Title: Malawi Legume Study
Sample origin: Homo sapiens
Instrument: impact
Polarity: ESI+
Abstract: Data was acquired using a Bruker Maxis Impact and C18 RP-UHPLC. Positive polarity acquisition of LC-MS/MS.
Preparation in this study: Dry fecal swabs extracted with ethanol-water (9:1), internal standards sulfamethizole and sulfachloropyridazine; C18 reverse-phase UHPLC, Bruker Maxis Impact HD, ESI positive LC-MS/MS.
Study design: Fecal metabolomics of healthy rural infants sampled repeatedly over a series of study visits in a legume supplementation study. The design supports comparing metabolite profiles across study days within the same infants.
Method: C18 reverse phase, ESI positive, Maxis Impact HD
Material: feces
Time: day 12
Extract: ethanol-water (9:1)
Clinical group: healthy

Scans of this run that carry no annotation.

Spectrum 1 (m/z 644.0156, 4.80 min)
142.941 : 11, 144.078 : 10, 211.106 : 8, 217.051 : 9, 302.148 : 11, 310.365 : 10, 358.301 : 8, 387.359 : 9, 421.106 : 9, 449.678 : 9, 471.021 : 8, 503.238 : 9, 641.367 : 9, 644.013 : 100

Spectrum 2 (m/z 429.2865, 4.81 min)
146.104 : 7, 161.129 : 8, 171.121 : 8, 177.124 : 7, 232.173 : 8, 241.195 : 8, 273.213 : 8, 308.193 : 10, 312.995 : 8, 353.134 : 13, 391.021 : 7, 392.415 : 8, 405.018 : 9, 429.282 : 100

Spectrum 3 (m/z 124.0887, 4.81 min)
83.059 : 7, 102.965 : 5, 124.087 : 100

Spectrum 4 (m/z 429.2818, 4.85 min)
86.013 : 13, 133.101 : 24, 143.083 : 16, 157.093 : 13, 158.118 : 16, 159.007 : 17, 227.180 : 17, 239.181 : 16, 253.212 : 12, 265.186 : 16, 413.306 : 96, 414.315 : 24, 427.233 : 20, 429.279 : 100

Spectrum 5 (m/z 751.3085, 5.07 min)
240.274 : 7, 242.929 : 7, 374.968 : 8, 437.197 : 100, 438.172 : 11, 460.049 : 13, 464.232 : 10, 503.987 : 8, 561.193 : 8, 595.213 : 8, 624.022 : 7, 629.453 : 9, 678.311 : 8, 705.025 : 8

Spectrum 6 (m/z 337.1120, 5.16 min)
105.031 : 63, 121.083 : 46, 125.030 : 58, 136.061 : 60, 189.103 : 52, 203.028 : 65, 258.081 : 65, 258.908 : 46, 286.114 : 60, 314.196 : 56, 314.236 : 81, 321.171 : 100, 329.669 : 60, 335.187 : 67

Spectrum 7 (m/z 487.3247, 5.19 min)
162.115 : 18, 246.155 : 10, 252.923 : 10, 275.201 : 10, 357.291 : 13, 427.190 : 11, 427.216 : 10, 429.219 : 11, 430.233 : 10, 447.223 : 16, 449.254 : 12, 465.230 : 13, 485.277 : 20, 487.324 : 100

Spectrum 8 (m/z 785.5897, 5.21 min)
159.002 : 9, 184.074 : 49, 195.137 : 12, 201.161 : 8, 261.184 : 8, 339.270 : 32, 357.284 : 100, 358.281 : 33, 375.301 : 13, 386.056 : 8, 627.195 : 8, 721.628 : 9, 744.997 : 9, 747.028 : 8

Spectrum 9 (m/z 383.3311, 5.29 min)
111.115 : 10, 121.101 : 12, 127.116 : 19, 147.113 : 12, 161.134 : 12, 165.163 : 11, 173.134 : 12, 181.153 : 12, 189.167 : 10, 258.233 : 13, 273.216 : 10, 365.312 : 13, 381.126 : 11, 383.328 : 100

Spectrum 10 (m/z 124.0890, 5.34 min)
81.069 : 7, 83.060 : 7, 124.087 : 100

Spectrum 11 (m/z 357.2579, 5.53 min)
85.030 : 4, 88.041 : 5, 121.066 : 4, 142.977 : 4, 183.066 : 4, 187.075 : 3, 190.044 : 4, 247.133 : 4, 254.190 : 3, 298.054 : 5, 303.106 : 4, 338.299 : 4, 339.233 : 4, 357.261 : 100

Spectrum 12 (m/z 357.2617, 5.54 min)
85.027 : 5, 135.924 : 6, 193.038 : 6, 208.998 : 6, 220.966 : 5, 225.023 : 6, 236.943 : 7, 287.747 : 6, 288.105 : 8, 288.931 : 5, 308.900 : 5, 340.280 : 8, 345.668 : 6, 357.264 : 100

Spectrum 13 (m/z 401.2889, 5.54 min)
117.969 : 9, 131.085 : 9, 136.127 : 7, 184.081 : 7, 228.982 : 6, 313.210 : 6, 324.134 : 6, 339.226 : 6, 370.064 : 8, 375.995 : 6, 384.337 : 7, 389.306 : 6, 399.311 : 25, 401.285 : 100

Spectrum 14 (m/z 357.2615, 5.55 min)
125.040 : 10, 127.075 : 8, 149.027 : 9, 160.085 : 8, 195.974 : 8, 201.151 : 10, 254.952 : 8, 299.219 : 7, 310.964 : 8, 324.150 : 9, 329.202 : 8, 340.116 : 10, 355.298 : 9, 357.263 : 100

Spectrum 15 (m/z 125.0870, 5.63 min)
84.046 : 33, 84.959 : 100, 108.044 : 51

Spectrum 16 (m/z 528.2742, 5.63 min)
88.039 : 16, 111.078 : 7, 142.027 : 10, 142.939 : 100, 142.976 : 7, 153.052 : 8, 317.211 : 8, 341.211 : 7, 341.304 : 32, 354.308 : 10, 467.029 : 9, 508.309 : 8, 526.313 : 8, 526.354 : 8

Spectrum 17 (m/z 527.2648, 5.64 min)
140.084 : 7, 142.026 : 21, 142.938 : 100, 144.929 : 10, 258.236 : 9, 341.309 : 40, 342.319 : 13, 453.194 : 7, 478.211 : 8, 484.218 : 8, 485.509 : 7, 499.991 : 8, 520.046 : 7, 527.272 : 17

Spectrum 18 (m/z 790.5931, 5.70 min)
101.097 : 12, 175.135 : 36, 184.075 : 100, 185.077 : 15, 204.088 : 13, 233.175 : 12, 264.228 : 12, 312.882 : 12, 630.841 : 13, 775.015 : 13, 787.672 : 40, 788.679 : 14, 788.980 : 15, 790.587 : 87

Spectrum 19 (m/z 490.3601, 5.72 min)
81.070 : 7, 133.089 : 8, 151.079 : 8, 161.134 : 8, 187.147 : 7, 206.027 : 10, 251.092 : 9, 277.014 : 7, 321.145 : 7, 338.921 : 10, 394.821 : 11, 395.688 : 7, 431.375 : 11, 490.353 : 100

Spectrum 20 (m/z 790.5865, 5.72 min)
117.093 : 10, 168.037 : 16, 175.137 : 13, 183.908 : 9, 184.074 : 100, 185.081 : 9, 198.953 : 8, 206.934 : 9, 257.149 : 9, 331.210 : 11, 459.333 : 8, 473.195 : 9, 527.680 : 13, 787.674 : 26

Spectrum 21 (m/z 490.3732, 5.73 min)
85.029 : 62, 93.068 : 66, 119.083 : 100, 129.103 : 58, 145.104 : 60, 168.064 : 68, 189.006 : 58, 195.000 : 62, 203.189 : 62, 241.087 : 58, 320.880 : 55, 470.189 : 62, 486.293 : 57, 488.346 : 77

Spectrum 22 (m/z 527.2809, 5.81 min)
88.040 : 15, 118.916 : 6, 142.938 : 100, 144.936 : 7, 155.009 : 10, 160.948 : 19, 184.081 : 10, 341.307 : 58, 342.311 : 18, 396.165 : 7, 421.277 : 8, 422.284 : 5, 457.151 : 6, 527.281 : 28

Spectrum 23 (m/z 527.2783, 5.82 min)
88.037 : 6, 142.940 : 100, 144.933 : 6, 160.951 : 10, 338.205 : 4, 341.306 : 23, 342.305 : 6, 385.988 : 4, 391.147 : 4, 421.280 : 7, 469.092 : 4, 508.297 : 5, 510.326 : 5, 527.271 : 19

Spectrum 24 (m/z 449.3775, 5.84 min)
79.994 : 9, 80.948 : 9, 95.088 : 10, 132.092 : 8, 133.101 : 8, 211.095 : 11, 252.036 : 10, 313.277 : 12, 324.150 : 9, 383.139 : 10, 424.768 : 9, 434.275 : 9, 447.296 : 11, 449.377 : 100

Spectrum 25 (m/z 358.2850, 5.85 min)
81.069 : 50, 107.086 : 53, 121.101 : 46, 149.132 : 100, 161.132 : 54, 173.139 : 70, 175.145 : 39, 187.150 : 49, 195.145 : 40, 201.174 : 34, 247.198 : 36, 275.203 : 34, 356.285 : 33, 358.282 : 81

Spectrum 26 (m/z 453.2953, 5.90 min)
128.033 : 5, 183.005 : 6, 186.097 : 5, 216.064 : 11, 282.284 : 8, 311.259 : 6, 313.238 : 4, 313.276 : 45, 314.277 : 4, 366.267 : 10, 380.233 : 4, 436.293 : 12, 450.341 : 6, 453.293 : 100

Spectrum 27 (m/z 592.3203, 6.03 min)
180.103 : 34, 273.161 : 5, 299.139 : 23, 300.145 : 4, 301.157 : 100, 302.161 : 15, 303.172 : 30, 304.144 : 3, 304.175 : 4, 343.165 : 7, 344.167 : 3, 466.233 : 10, 589.304 : 4, 592.322 : 10

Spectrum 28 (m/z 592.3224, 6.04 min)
180.103 : 34, 273.160 : 8, 299.139 : 18, 300.143 : 4, 301.156 : 100, 302.159 : 17, 303.170 : 56, 304.174 : 11, 343.167 : 6, 344.166 : 4, 466.244 : 6, 467.244 : 6, 589.304 : 3, 592.319 : 9

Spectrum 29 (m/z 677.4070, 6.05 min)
184.069 : 14, 186.080 : 8, 274.022 : 8, 279.982 : 8, 297.991 : 11, 299.140 : 8, 359.220 : 13, 469.881 : 8, 496.872 : 8, 498.588 : 8, 584.926 : 8, 631.391 : 9, 671.845 : 9, 677.411 : 100

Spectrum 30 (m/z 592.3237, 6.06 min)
180.103 : 24, 181.105 : 7, 273.161 : 3, 299.139 : 21, 300.142 : 5, 301.156 : 100, 302.158 : 18, 303.170 : 39, 304.176 : 16, 343.168 : 11, 466.235 : 12, 467.238 : 3, 589.306 : 6, 592.320 : 12

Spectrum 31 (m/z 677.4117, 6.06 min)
135.083 : 7, 156.993 : 7, 201.163 : 8, 238.973 : 12, 276.144 : 8, 278.059 : 8, 299.137 : 7, 317.068 : 12, 344.187 : 8, 355.218 : 7, 374.228 : 7, 631.408 : 8, 674.458 : 8, 677.412 : 100

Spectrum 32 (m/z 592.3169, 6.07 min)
124.075 : 4, 180.102 : 39, 181.104 : 4, 273.163 : 4, 299.141 : 15, 301.154 : 100, 302.158 : 20, 303.172 : 36, 304.174 : 11, 343.168 : 10, 466.236 : 10, 589.285 : 4, 590.324 : 4, 592.315 : 10

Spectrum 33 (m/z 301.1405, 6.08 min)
81.069 : 10, 83.088 : 9, 86.059 : 10, 109.100 : 9, 141.094 : 10, 147.017 : 9, 189.021 : 10, 212.237 : 10, 240.265 : 10, 270.273 : 12, 280.238 : 10, 282.275 : 19, 299.248 : 11, 301.137 : 100

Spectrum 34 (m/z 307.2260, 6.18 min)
81.069 : 11, 90.978 : 10, 113.992 : 9, 123.120 : 8, 135.083 : 7, 149.978 : 8, 173.130 : 7, 185.038 : 8, 244.020 : 7, 245.137 : 7, 251.772 : 7, 265.125 : 9, 305.241 : 11, 307.225 : 100

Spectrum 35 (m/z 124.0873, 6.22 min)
123.090 : 10, 124.036 : 13, 124.088 : 100

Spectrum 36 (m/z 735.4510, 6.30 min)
177.111 : 9, 184.074 : 27, 274.064 : 10, 285.137 : 17, 339.236 : 11, 345.236 : 15, 434.335 : 9, 465.003 : 9, 533.250 : 9, 539.289 : 9, 689.436 : 17, 731.502 : 17, 732.548 : 13, 735.450 : 100

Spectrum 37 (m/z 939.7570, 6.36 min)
321.209 : 7, 339.222 : 39, 340.226 : 7, 345.238 : 22, 346.245 : 3, 357.234 : 48, 358.236 : 8, 375.244 : 21, 376.245 : 7, 639.378 : 2, 639.488 : 100, 640.493 : 33, 641.493 : 9, 643.478 : 2

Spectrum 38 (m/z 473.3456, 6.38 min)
144.100 : 7, 170.032 : 6, 172.947 : 7, 177.095 : 6, 299.268 : 12, 313.277 : 8, 340.221 : 7, 345.267 : 12, 396.912 : 7, 397.465 : 8, 413.771 : 7, 421.247 : 7, 471.377 : 9, 473.349 : 100

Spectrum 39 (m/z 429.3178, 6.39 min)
163.013 : 8, 167.013 : 7, 205.126 : 8, 225.088 : 6, 339.199 : 9, 340.230 : 14, 346.002 : 8, 357.230 : 8, 362.208 : 7, 376.236 : 6, 426.352 : 11, 427.197 : 12, 427.325 : 8, 429.322 : 100

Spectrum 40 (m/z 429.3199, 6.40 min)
85.027 : 6, 86.030 : 6, 109.956 : 7, 163.071 : 6, 298.136 : 7, 325.850 : 7, 329.196 : 8, 358.231 : 7, 362.243 : 8, 368.279 : 6, 427.258 : 9, 427.363 : 14, 427.802 : 6, 429.322 : 100

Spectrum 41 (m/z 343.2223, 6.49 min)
76.038 : 7, 83.087 : 7, 118.074 : 6, 140.065 : 7, 149.139 : 7, 203.180 : 6, 235.245 : 11, 264.096 : 10, 301.152 : 7, 326.306 : 7, 327.210 : 7, 341.238 : 7, 341.268 : 10, 343.221 : 100

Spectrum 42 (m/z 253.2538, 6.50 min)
81.069 : 7, 95.094 : 8, 97.099 : 14, 123.119 : 19, 137.132 : 12, 141.128 : 52, 144.096 : 7, 172.065 : 8, 194.133 : 10, 211.130 : 13, 212.208 : 7, 220.133 : 10, 237.226 : 14, 253.257 : 100

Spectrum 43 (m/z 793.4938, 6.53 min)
142.915 : 5, 146.996 : 8, 184.053 : 6, 184.076 : 21, 186.080 : 8, 200.984 : 6, 235.975 : 8, 263.164 : 5, 364.415 : 6, 448.204 : 6, 747.489 : 11, 790.535 : 7, 790.648 : 6, 793.490 : 100

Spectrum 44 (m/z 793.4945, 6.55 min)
107.964 : 9, 184.074 : 10, 222.885 : 5, 236.241 : 7, 467.291 : 5, 477.305 : 7, 530.962 : 6, 610.742 : 8, 689.446 : 8, 747.496 : 6, 754.954 : 6, 789.582 : 8, 791.027 : 6, 793.496 : 100

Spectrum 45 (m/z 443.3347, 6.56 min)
165.091 : 38, 166.095 : 4, 187.022 : 5, 227.218 : 5, 280.923 : 5, 289.236 : 5, 332.217 : 6, 337.276 : 4, 392.804 : 5, 399.228 : 6, 411.293 : 5, 413.305 : 4, 441.207 : 6, 443.337 : 100

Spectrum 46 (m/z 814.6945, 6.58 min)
184.074 : 100, 222.086 : 3, 229.162 : 2, 415.256 : 3, 552.545 : 4, 812.813 : 2, 814.698 : 16

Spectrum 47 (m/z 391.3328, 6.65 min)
95.083 : 4, 135.004 : 4, 135.095 : 5, 173.970 : 5, 184.077 : 4, 258.069 : 4, 264.271 : 4, 277.093 : 4, 303.024 : 6, 313.089 : 4, 368.010 : 5, 377.322 : 3, 389.368 : 4, 391.335 : 100

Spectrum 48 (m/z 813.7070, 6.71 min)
124.997 : 2, 184.074 : 100, 185.074 : 4, 264.271 : 2, 552.540 : 3, 652.648 : 3, 809.656 : 2, 810.653 : 3, 810.946 : 2, 811.721 : 2

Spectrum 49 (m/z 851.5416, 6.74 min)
87.043 : 11, 157.993 : 6, 233.159 : 8, 239.116 : 7, 247.099 : 6, 279.203 : 6, 283.021 : 6, 304.977 : 8, 352.196 : 6, 412.218 : 6, 805.556 : 6, 847.598 : 9, 848.569 : 18, 851.545 : 100

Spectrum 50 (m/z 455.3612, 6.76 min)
107.088 : 9, 130.998 : 7, 176.132 : 7, 182.953 : 8, 211.090 : 8, 221.086 : 8, 313.260 : 21, 323.285 : 7, 331.225 : 7, 417.125 : 8, 436.283 : 11, 438.288 : 9, 453.288 : 11, 455.364 : 100

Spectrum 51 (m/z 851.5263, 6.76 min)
140.071 : 8, 179.105 : 6, 205.113 : 6, 229.952 : 7, 377.273 : 11, 390.179 : 6, 498.880 : 6, 518.469 : 7, 539.315 : 7, 602.722 : 6, 805.531 : 15, 807.584 : 6, 849.636 : 8, 851.538 : 100

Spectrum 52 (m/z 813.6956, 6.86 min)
125.000 : 5, 184.074 : 100, 185.076 : 13, 264.272 : 4, 552.540 : 5, 626.587 : 2, 652.659 : 2, 809.649 : 3, 813.689 : 21

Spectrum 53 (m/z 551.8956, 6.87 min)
117.093 : 100, 176.137 : 33, 188.046 : 31, 204.147 : 41, 244.164 : 31, 277.072 : 43, 291.180 : 33, 331.213 : 31, 383.243 : 34, 413.006 : 44, 439.246 : 32, 454.264 : 42, 549.278 : 66, 550.392 : 57

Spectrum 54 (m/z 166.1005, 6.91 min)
95.085 : 7, 107.057 : 7, 120.081 : 6, 124.086 : 100, 125.071 : 17, 126.053 : 7, 138.100 : 6, 148.089 : 18, 151.017 : 13, 162.007 : 5, 166.097 : 59

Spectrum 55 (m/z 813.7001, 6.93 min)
86.096 : 4, 125.001 : 3, 183.995 : 2, 184.075 : 100, 185.076 : 10, 264.269 : 4, 401.725 : 2, 504.503 : 3, 552.539 : 7, 626.585 : 2, 713.541 : 2, 810.561 : 3, 813.689 : 16

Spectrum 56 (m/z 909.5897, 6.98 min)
126.047 : 14, 186.076 : 26, 204.091 : 22, 350.151 : 11, 366.140 : 13, 390.781 : 9, 429.275 : 9, 592.570 : 16, 628.589 : 18, 863.599 : 15, 905.689 : 10, 906.641 : 9, 907.647 : 10, 909.579 : 100

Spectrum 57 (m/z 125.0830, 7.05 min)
102.965 : 11, 125.081 : 100

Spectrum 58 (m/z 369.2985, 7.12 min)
123.116 : 38, 124.088 : 38, 149.129 : 66, 168.038 : 57, 249.142 : 53, 251.130 : 38, 255.921 : 40, 278.849 : 62, 291.181 : 100, 300.162 : 40, 366.285 : 49, 367.135 : 40, 367.192 : 85, 367.286 : 62

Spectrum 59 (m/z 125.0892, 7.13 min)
83.056 : 7, 102.968 : 9, 125.086 : 100

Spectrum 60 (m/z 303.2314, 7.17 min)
95.086 : 7, 113.061 : 6, 120.082 : 6, 169.099 : 5, 183.127 : 5, 254.300 : 10, 269.264 : 5, 284.293 : 11, 285.289 : 5, 286.181 : 6, 298.881 : 5, 301.178 : 7, 303.233 : 100

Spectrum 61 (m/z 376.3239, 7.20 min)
121.064 : 45, 138.093 : 33, 139.097 : 10, 151.095 : 6, 177.092 : 5, 203.138 : 3, 243.049 : 4, 265.255 : 5, 316.949 : 3, 335.335 : 4, 353.856 : 5, 357.304 : 7, 366.815 : 4, 376.327 : 100

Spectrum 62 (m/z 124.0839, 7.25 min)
107.060 : 2, 124.087 : 100

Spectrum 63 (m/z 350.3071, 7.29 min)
85.077 : 7, 118.085 : 7, 135.115 : 7, 184.078 : 6, 193.111 : 9, 207.135 : 5, 223.056 : 5, 325.207 : 12, 350.307 : 100

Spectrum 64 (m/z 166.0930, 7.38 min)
105.044 : 7, 107.061 : 7, 124.087 : 100, 125.081 : 7

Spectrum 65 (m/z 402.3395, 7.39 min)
89.061 : 8, 96.888 : 10, 100.079 : 11, 121.066 : 75, 137.064 : 10, 138.094 : 44, 171.136 : 10, 267.209 : 10, 275.093 : 11, 311.310 : 9, 368.115 : 8, 400.321 : 22, 400.357 : 14, 402.342 : 100

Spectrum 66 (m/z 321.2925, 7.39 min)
81.069 : 8, 139.089 : 30, 144.086 : 5, 163.077 : 9, 169.037 : 6, 219.101 : 6, 222.113 : 7, 228.228 : 5, 233.121 : 5, 303.290 : 6, 319.164 : 13, 321.294 : 100

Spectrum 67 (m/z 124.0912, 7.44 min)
83.059 : 2, 84.043 : 1, 84.059 : 1, 101.064 : 1, 102.942 : 1, 107.061 : 1, 122.064 : 1, 124.087 : 100

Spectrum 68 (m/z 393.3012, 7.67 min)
86.092 : 8, 109.066 : 10, 135.121 : 7, 184.074 : 7, 195.125 : 15, 241.044 : 9, 254.036 : 7, 335.185 : 6, 373.101 : 6, 378.316 : 8, 389.339 : 8, 391.189 : 11, 391.321 : 18, 393.303 : 100

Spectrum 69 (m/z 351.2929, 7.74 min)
95.085 : 11, 149.106 : 6, 177.167 : 6, 211.104 : 6, 216.928 : 10, 233.069 : 7, 292.115 : 6, 331.307 : 7, 333.284 : 11, 333.313 : 10, 349.198 : 10, 349.261 : 6, 349.327 : 7, 351.295 : 100

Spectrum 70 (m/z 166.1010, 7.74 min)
84.044 : 11, 102.970 : 6, 108.005 : 5, 121.076 : 4, 123.092 : 4, 124.087 : 85, 124.114 : 7, 125.069 : 12, 127.086 : 4, 148.086 : 18, 149.077 : 11, 151.012 : 5, 166.099 : 100

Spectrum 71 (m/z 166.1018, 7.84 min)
81.046 : 6, 83.063 : 6, 107.062 : 5, 124.061 : 4, 124.088 : 100, 125.070 : 5, 139.983 : 4, 149.076 : 8, 149.093 : 6, 166.099 : 100

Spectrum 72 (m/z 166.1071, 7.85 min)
107.063 : 7, 124.088 : 100, 125.071 : 26, 136.103 : 7, 137.064 : 6, 140.973 : 6, 148.089 : 6, 149.084 : 9

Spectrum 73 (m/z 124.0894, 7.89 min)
83.059 : 2, 124.088 : 100

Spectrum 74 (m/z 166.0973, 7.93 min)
81.041 : 6, 83.059 : 5, 84.042 : 3, 107.059 : 3, 124.089 : 100, 125.089 : 16, 131.072 : 5, 148.087 : 16, 149.070 : 5, 150.063 : 3, 166.100 : 96

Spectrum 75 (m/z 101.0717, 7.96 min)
88.026 : 9, 101.071 : 100

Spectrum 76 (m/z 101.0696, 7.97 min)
98.511 : 11, 101.072 : 100

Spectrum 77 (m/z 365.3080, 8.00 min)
90.977 : 7, 101.075 : 4, 105.032 : 7, 115.064 : 4, 167.035 : 6, 226.952 : 10, 233.085 : 6, 254.293 : 5, 305.244 : 5, 321.281 : 6, 362.883 : 5, 363.232 : 7, 363.337 : 7, 365.308 : 100

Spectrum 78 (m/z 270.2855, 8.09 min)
85.096 : 5, 95.084 : 6, 135.003 : 4, 148.087 : 4, 149.097 : 5, 176.924 : 3, 185.091 : 5, 189.108 : 6, 197.084 : 4, 214.089 : 5, 229.109 : 4, 230.142 : 5, 270.284 : 100

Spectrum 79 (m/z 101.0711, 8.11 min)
83.088 : 5, 101.072 : 100

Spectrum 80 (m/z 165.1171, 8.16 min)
81.041 : 6, 107.062 : 7, 120.088 : 6, 123.844 : 5, 124.090 : 100, 125.087 : 14, 126.062 : 8, 133.977 : 8, 136.088 : 7, 147.995 : 7, 149.093 : 6

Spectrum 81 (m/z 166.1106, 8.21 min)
84.044 : 7, 124.045 : 3, 124.089 : 100, 125.090 : 4, 148.089 : 9

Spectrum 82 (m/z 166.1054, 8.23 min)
81.043 : 5, 85.040 : 6, 124.053 : 7, 124.086 : 100, 125.069 : 5, 137.077 : 4, 148.031 : 4, 148.089 : 8

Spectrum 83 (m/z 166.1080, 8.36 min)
116.067 : 3, 120.083 : 2, 124.089 : 100, 125.075 : 15, 133.046 : 3, 138.113 : 3, 148.090 : 13, 149.106 : 4, 151.877 : 2

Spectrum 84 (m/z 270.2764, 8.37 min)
118.068 : 37, 124.089 : 35, 147.087 : 40, 148.092 : 62, 184.085 : 28, 212.115 : 57, 215.132 : 30, 226.088 : 38, 230.144 : 100, 231.132 : 35, 254.253 : 27

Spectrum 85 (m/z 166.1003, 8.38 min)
81.043 : 4, 82.028 : 3, 82.048 : 2, 83.055 : 2, 121.077 : 2, 124.089 : 77, 125.073 : 9, 125.093 : 5, 126.095 : 2, 148.088 : 11, 149.083 : 4, 150.068 : 2, 151.014 : 2, 166.099 : 100

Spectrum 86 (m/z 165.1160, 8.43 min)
83.058 : 7, 84.046 : 7, 107.062 : 7, 109.000 : 5, 123.094 : 5, 124.089 : 100, 136.855 : 10, 142.945 : 4, 148.089 : 17, 149.085 : 6

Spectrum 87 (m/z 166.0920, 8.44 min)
81.044 : 3, 82.044 : 3, 83.061 : 4, 84.044 : 7, 85.042 : 3, 124.089 : 100, 125.070 : 9, 125.092 : 10, 133.979 : 3, 148.088 : 16, 149.018 : 3, 149.083 : 5, 150.065 : 3, 151.019 : 3

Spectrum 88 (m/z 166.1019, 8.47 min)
84.043 : 4, 107.056 : 4, 109.075 : 2, 122.074 : 4, 123.094 : 3, 124.088 : 89, 125.079 : 17, 126.065 : 2, 148.085 : 12, 149.065 : 3, 150.052 : 2, 166.099 : 100

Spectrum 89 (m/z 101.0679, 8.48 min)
83.084 : 17, 98.008 : 3, 101.071 : 100

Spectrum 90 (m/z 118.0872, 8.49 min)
118.064 : 12, 118.085 : 100, 118.123 : 59

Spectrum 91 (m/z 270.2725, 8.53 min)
111.049 : 100, 126.025 : 43, 135.002 : 49, 159.062 : 61, 159.094 : 51, 172.087 : 43, 184.891 : 45, 189.114 : 39, 211.040 : 45, 214.054 : 63, 230.115 : 37, 230.137 : 47, 231.150 : 78, 268.127 : 37
